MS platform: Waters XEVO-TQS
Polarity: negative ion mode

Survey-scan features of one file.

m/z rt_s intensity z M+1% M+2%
155.267 339 9.5e6 - - -
118.828 339 5.7e6 - - -
59.139 341 3.1e7 - - -
59.075 341 2.5e7 - - -
59.203 341 2.3e7 - - -
59.267 341 1.6e7 - - -
232.945 341 1.0e7 - - -
233.201 341 7.6e6 - - -
233.393 341 6.0e6 - - -
155.331 341 5.9e6 - - -
292.753 341 5.6e6 - - -
233.329 341 5.0e6 - - -
116.843 341 5.0e6 - - -
58.627 343 2.2e7 - - -
58.691 343 2.1e7 - - -
58.819 343 1.9e7 - - -
58.755 343 1.8e7 - - -
58.563 343 1.7e7 - - -
169.420 343 1.2e7 - - -
58.499 343 1.2e7 - - -
173.391 343 9.6e6 - - -
233.009 343 9.5e6 - - -
169.484 343 7.2e6 - - -
169.292 345 1.8e7 - - -
195.292 345 5.4e6 - - -
263.234 357 5.9e6 - - -
263.170 357 5.9e6 - - -
263.106 357 5.6e6 - - -
169.292 361 3.0e7 - - -
169.356 361 2.8e7 - - -
58.691 361 2.3e7 - - -
169.420 361 2.2e7 - - -
58.563 361 2.2e7 - - -
58.755 361 2.0e7 - - -
58.627 361 1.8e7 - - -
58.499 361 1.6e7 - - -
169.484 361 9.4e6 - - -
58.434 361 8.4e6 - - -
154.563 361 7.9e6 - - -
116.587 361 6.0e6 - - -
169.548 361 5.6e6 - - -
59.075 363 2.4e7 - - -
59.139 363 2.3e7 - - -
59.011 363 2.2e7 - - -
172.878 363 2.2e7 - - -
58.947 363 2.0e7 - - -
59.203 363 1.8e7 - - -
172.558 363 1.8e7 - - -
58.883 363 1.7e7 - - -
172.494 363 1.4e7 - - -
59.331 363 1.2e7 - - -
154.627 363 9.9e6 - - -
154.499 363 8.8e6 - - -
155.267 365 1.0e7 - - -
155.331 365 6.5e6 - - -
154.435 365 5.9e6 - - -
173.455 365 5.9e6 - - -
59.267 367 1.5e7 - - -
194.779 367 7.2e6 - - -
194.907 367 7.0e6 - - -
194.715 367 6.3e6 - - -
59.395 367 6.1e6 - - -
172.942 369 1.9e7 - - -
94.876 369 5.2e6 - - -
262.913 373 5.0e6 - - -
194.971 379 5.6e6 - - -
194.907 381 6.0e6 - - -
195.035 381 5.3e6 - - -
58.883 383 2.3e7 - - -
155.267 383 1.0e7 - - -
155.203 383 9.8e6 - - -
232.817 383 9.6e6 - - -
155.139 383 9.4e6 - - -
173.391 383 8.4e6 - - -
232.753 383 7.8e6 - - -
232.689 383 7.1e6 - - -
58.434 383 6.5e6 - - -
117.035 383 5.6e6 - - -
59.139 385 2.2e7 - - -
58.563 385 1.9e7 - - -
58.691 385 1.7e7 - - -
58.499 385 1.5e7 - - -
173.455 385 5.5e6 - - -
218.985 385 5.3e6 - - -
59.267 387 2.2e7 - - -
59.203 387 1.7e7 - - -
59.331 387 1.3e7 - - -
155.011 387 1.0e7 - - -
154.755 387 1.0e7 - - -
154.691 387 9.7e6 - - -
154.563 387 8.3e6 - - -
59.395 387 6.2e6 - - -
168.395 387 5.9e6 - - -
59.011 389 2.0e7 - - -
233.137 389 7.8e6 - - -
116.715 389 7.3e6 - - -
155.331 389 6.7e6 - - -
118.700 389 5.4e6 - - -
155.395 389 4.7e6 - - -
213.094 392 6.5e6 - - -
232.625 392 6.2e6 - - -
195.035 402 4.8e6 - - -
169.100 404 2.8e7 - - -
169.036 404 2.7e7 - - -
172.686 406 1.8e7 - - -
172.622 406 1.7e7 - - -
172.494 406 1.3e7 - - -
173.391 406 8.2e6 - - -
172.430 406 7.1e6 - - -
168.780 408 5.3e7 - - -
168.844 408 4.7e7 - - -
168.716 408 4.2e7 - - -
168.652 408 3.7e7 - - -
168.908 408 3.6e7 - - -
173.262 408 1.5e7 - - -
173.326 408 1.3e7 - - -
155.203 408 1.2e7 - - -
212.902 408 7.8e6 - - -
173.455 408 7.3e6 - - -
212.838 408 7.0e6 - - -
59.395 408 6.2e6 - - -
168.972 410 2.7e7 - - -
168.588 410 2.5e7 - - -
58.755 410 2.4e7 - - -
168.524 410 1.8e7 - - -
58.691 410 1.7e7 - - -
58.627 410 1.5e7 - - -
168.460 410 1.2e7 - - -
58.499 410 1.1e7 - - -
58.434 410 7.7e6 - - -
116.779 410 7.2e6 - - -
59.011 412 2.6e7 - - -
58.819 412 2.6e7 - - -
59.139 412 2.4e7 - - -
59.203 412 1.9e7 - - -
59.267 412 1.5e7 - - -
58.563 412 1.3e7 - - -
154.883 412 1.3e7 - - -
59.331 412 1.2e7 - - -
169.484 412 5.7e6 - - -
292.881 412 5.6e6 - - -
58.947 414 3.1e7 - - -
59.075 414 2.8e7 - - -
58.883 414 2.8e7 - - -
169.292 414 2.3e7 - - -
155.267 414 1.4e7 - - -
154.947 414 1.2e7 - - -
117.227 414 5.0e6 - - -
58.755 428 2.8e7 - - -
58.819 428 2.8e7 - - -
59.139 428 2.2e7 - - -
59.075 428 2.1e7 - - -
59.011 428 1.9e7 - - -
58.563 428 1.6e7 - - -
58.627 428 1.6e7 - - -
212.646 428 7.9e6 - - -
212.710 428 6.2e6 - - -
233.329 428 5.8e6 - - -
58.691 430 2.0e7 - - -
59.267 430 1.7e7 - - -
59.203 430 1.6e7 - - -
169.356 430 1.6e7 - - -
169.420 430 1.5e7 - - -
155.075 430 1.2e7 - - -
155.139 430 1.1e7 - - -
155.011 430 1.1e7 - - -
169.484 430 8.5e6 - - -
169.548 430 6.9e6 - - -
212.774 430 5.3e6 - - -
155.395 430 4.9e6 - - -
233.137 432 8.5e6 - - -
195.099 432 8.2e6 - - -
195.164 432 6.9e6 - - -
194.971 432 6.5e6 - - -
116.651 432 6.2e6 - - -
155.331 432 6.0e6 - - -
195.035 432 5.3e6 - - -
58.883 434 2.6e7 - - -
58.947 434 2.5e7 - - -
59.331 434 1.3e7 - - -
58.499 434 1.2e7 - - -
173.326 434 1.2e7 - - -
213.030 434 8.2e6 - - -
233.201 434 7.8e6 - - -
213.350 434 6.4e6 - - -
195.228 434 6.4e6 - - -
58.434 434 5.8e6 - - -
213.094 436 9.9e6 - - -
213.222 436 9.5e6 - - -
213.158 436 9.0e6 - - -
212.966 436 7.1e6 - - -
59.395 436 6.1e6 - - -
213.286 436 5.9e6 - - -
232.625 440 5.7e6 - - -
219.305 449 6.0e6 - - -
59.139 451 2.3e7 - - -
59.203 451 2.1e7 - - -
59.331 451 1.4e7 - - -
155.203 451 1.1e7 - - -
155.139 451 1.1e7 - - -
